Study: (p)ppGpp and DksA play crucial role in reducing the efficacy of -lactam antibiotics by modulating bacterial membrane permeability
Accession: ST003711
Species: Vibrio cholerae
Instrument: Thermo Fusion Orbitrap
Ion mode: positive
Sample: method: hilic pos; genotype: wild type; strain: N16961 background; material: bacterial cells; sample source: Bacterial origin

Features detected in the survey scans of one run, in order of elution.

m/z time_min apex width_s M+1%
308.0411 3.52 6.3e4 21 -
138.0428 3.52 5.6e4 21 -
530.8389 3.52 5.6e4 23 -
162.0761 3.52 5.5e4 10 -
202.2068 3.52 5.3e4 10 -
285.0829 3.52 5.1e4 21 -
202.1514 3.52 3.3e4 9 -
532.8363 3.52 3.1e4 23 -
613.0805 3.52 3.0e4 19 -
366.9997 3.52 2.9e4 23 -
329.0259 3.52 2.8e4 23 -
606.7686 3.52 2.5e4 21 -
588.7975 3.52 2.4e4 23 -
402.9584 3.52 1.9e4 23 -
602.7742 3.52 1.8e4 23 -
440.9323 3.52 1.5e4 21 -
810.5946 3.52 1.3e4 12 -
123.1169 3.52 1.3e4 10 -
144.0655 3.52 1.2e4 12 -
187.1264 3.52 1.1e4 214 -
564.3380 3.52 1.1e4 136 -
796.9219 3.52 1.0e4 16 -
84.0445 3.52 9.8e3 211 -
118.0652 3.52 9.5e3 14 -
381.2174 3.52 9.5e3 152 -
756.6313 3.52 9.2e3 17 -
828.5662 3.52 6.8e3 19 -
110.0601 3.52 6.6e3 14 -
246.2427 3.55 8.3e4 14 17
305.0283 3.55 7.1e4 23 -
202.1431 3.55 3.7e4 7 -
454.9089 3.55 2.4e4 23 -
202.3490 3.55 1.5e4 14 -
798.9197 3.55 1.5e4 18 -
158.0965 3.55 1.5e4 347 -
709.0129 3.55 1.4e4 19 -
586.8003 3.55 1.3e4 21 -
390.1619 3.55 1.3e4 23 -
633.0830 3.55 1.1e4 16 -
422.9278 3.55 1.0e4 19 -
365.0025 3.58 6.5e4 23 -
528.8415 3.58 4.3e4 23 -
722.9898 3.58 3.2e4 19 35
385.3424 3.58 3.1e4 9 -
604.7713 3.58 3.0e4 23 -
456.9063 3.58 2.5e4 23 -
559.1506 3.58 2.3e4 21 -
662.7300 3.58 2.1e4 23 -
404.1425 3.58 1.7e4 19 -
438.9351 3.58 1.7e4 23 -
707.0156 3.58 1.5e4 17 -
494.8622 3.58 1.3e4 23 -
597.1067 3.58 1.3e4 17 -
392.0215 3.58 1.2e4 19 -
726.9843 3.58 1.0e4 14 -
110.0350 3.58 9.8e3 18 -
496.8935 3.58 8.9e3 19 -
814.5901 3.58 7.8e3 11 -
203.2230 3.58 6.3e3 27 -
270.0853 3.61 2.7e4 23 -
266.0884 3.61 1.3e4 25 -
216.1595 3.61 9.7e3 21 -
608.7664 3.61 9.5e3 19 -
325.1257 3.61 8.8e3 9 -
314.1459 3.64 3.6e4 21 -
233.1497 3.64 1.7e4 12 -
322.0547 3.64 1.4e4 21 -
313.1256 3.64 1.2e4 19 -
187.1441 3.64 1.1e4 7 -
682.6984 3.64 8.4e3 19 -
306.0317 3.64 8.1e3 12 -
213.0272 3.70 1.6e4 12 -
261.1962 3.70 1.2e4 14 -
314.0917 3.70 9.8e3 18 -
458.0935 3.73 2.8e4 9 -
420.1375 3.73 2.1e4 9 -
113.0598 3.73 6.0e3 51 -
132.0656 3.73 6.0e3 27 -
211.9945 3.75 1.2e4 16 -
884.4966 3.75 9.8e3 48 -
337.3143 3.75 7.4e3 144 -
323.2987 3.75 6.2e3 20 -
258.1700 3.78 6.7e4 11 -
395.8364 3.78 9.6e3 14 -
397.8337 3.78 9.0e3 14 -
415.8051 3.78 8.0e3 14 -
388.3420 3.78 7.2e3 9 -
616.4070 3.78 6.0e3 27 -
303.1062 3.81 1.1e4 14 -
248.0181 3.81 8.7e3 14 -
287.1113 3.81 7.3e3 12 -
210.0622 3.81 7.3e3 12 -
362.9739 3.81 6.4e3 67 -
262.1802 3.81 6.2e3 16 -
111.0918 3.81 5.9e3 20 -
153.0538 3.84 2.7e4 21 -
168.0516 3.84 1.9e4 18 -
210.1098 3.84 1.8e4 20 -
183.0626 3.84 1.8e4 18 -
191.0096 3.84 1.6e4 18 -
413.8076 3.84 1.6e4 18 -
411.8103 3.84 1.4e4 18 -
341.0621 3.84 1.3e4 14 -
167.0676 3.84 8.8e3 9 -
184.0465 3.84 8.6e3 18 -
156.0516 3.84 8.2e3 14 -
337.8778 3.84 8.2e3 9 -
219.0027 3.84 7.2e3 14 -
236.1572 3.84 7.1e3 23 -
229.9666 3.84 6.1e3 7 -
174.0386 3.87 7.6e4 18 -
227.9684 3.87 3.8e4 18 -
182.0785 3.87 8.3e3 14 -
563.6701 3.87 6.8e3 9 -
115.0885 3.87 6.4e3 50 -
95.0605 3.87 6.4e3 41 -
111.0666 3.87 6.0e3 16 -
306.0599 3.90 2.0e4 20 -
184.0427 3.90 1.8e4 20 -
286.9122 3.90 1.6e4 20 -
155.0676 3.90 1.5e4 18 -
684.2030 3.90 1.2e4 129 -
232.9823 3.90 1.2e4 16 -
134.0635 3.90 1.0e4 283 -
446.2610 3.90 9.0e3 7 -
189.0524 3.90 7.5e3 65 -
154.0836 3.90 7.5e3 16 -
436.7747 3.90 6.8e3 14 -
362.8423 3.90 6.2e3 12 -
248.9562 3.93 3.3e4 16 -
270.9382 3.93 1.0e4 16 -
322.8888 3.93 9.3e3 16 -
374.2287 3.93 9.1e3 20 -
434.7773 3.93 8.4e3 12 -
153.0407 3.93 8.2e3 14 -
344.8708 3.93 7.3e3 9 -
926.3551 3.93 7.0e3 16 -
137.1074 3.93 6.6e3 48 -
418.8034 3.93 6.4e3 11 -
230.1581 3.93 6.2e3 16 -
200.1838 3.93 5.9e3 14 -
213.8472 3.96 3.3e4 101 -
269.0994 3.96 1.3e4 71 -
172.8513 3.96 1.2e4 94 -
360.8447 3.96 1.2e4 18 -
137.9436 3.96 7.9e3 78 -
197.8733 3.96 7.9e3 76 -
270.8287 3.96 7.2e3 41 -
863.5672 3.99 1.0e4 48 -
268.8314 3.99 8.9e3 46 -
127.0867 3.99 7.9e3 23 -
924.3579 3.99 7.5e3 41 -
721.5067 3.99 7.1e3 25 -
227.1754 3.99 6.6e3 21 -
515.5697 3.99 6.3e3 34 -
309.2466 3.99 6.0e3 62 -
318.7195 4.02 3.9e4 98 -
235.1540 4.02 3.2e4 315 -
490.2648 4.02 1.8e4 177 -
98.9189 4.02 1.7e4 129 -
880.5021 4.02 1.2e4 50 -
419.6710 4.02 1.2e4 53 -
901.4315 4.02 1.0e4 51 -
298.0969 4.02 1.0e4 128 -
908.3842 4.02 9.9e3 44 -
847.5930 4.02 9.5e3 41 -
826.6635 4.02 8.4e3 43 -
284.8053 4.02 8.2e3 71 -
844.6348 4.02 7.6e3 21 -
122.0965 4.02 7.1e3 69 -
256.2635 4.02 7.1e3 116 -
273.1672 4.02 6.9e3 12 -
400.6415 4.02 6.7e3 39 -
189.8901 4.02 6.5e3 30 -
133.0860 4.02 6.2e3 41 -
848.5541 4.02 6.1e3 37 -
931.3106 4.02 6.1e3 18 -
139.9147 4.05 5.4e4 134 -
247.0938 4.05 5.0e4 98 -
437.6424 4.05 1.9e4 53 -
271.8059 4.05 1.9e4 66 -
81.0449 4.05 1.4e4 89 -
266.7531 4.05 1.2e4 99 -
423.6657 4.05 1.1e4 55 -
927.3162 4.05 1.0e4 39 -
800.7790 4.05 1.0e4 41 -
291.7748 4.05 9.1e3 69 -
194.1387 4.05 8.7e3 7 -
286.8027 4.05 8.2e3 48 -
929.3135 4.05 7.9e3 36 -
905.4261 4.05 7.0e3 37 -
205.0859 4.05 7.0e3 27 -
890.4127 4.05 6.6e3 23 -
139.1482 4.05 6.5e3 32 -
298.7259 4.05 6.2e3 23 -
876.5081 4.05 6.0e3 16 -
114.8939 4.08 9.2e4 128 -
287.7798 4.08 3.6e4 67 -
289.7771 4.08 3.3e4 69 -
347.7358 4.08 2.3e4 51 -
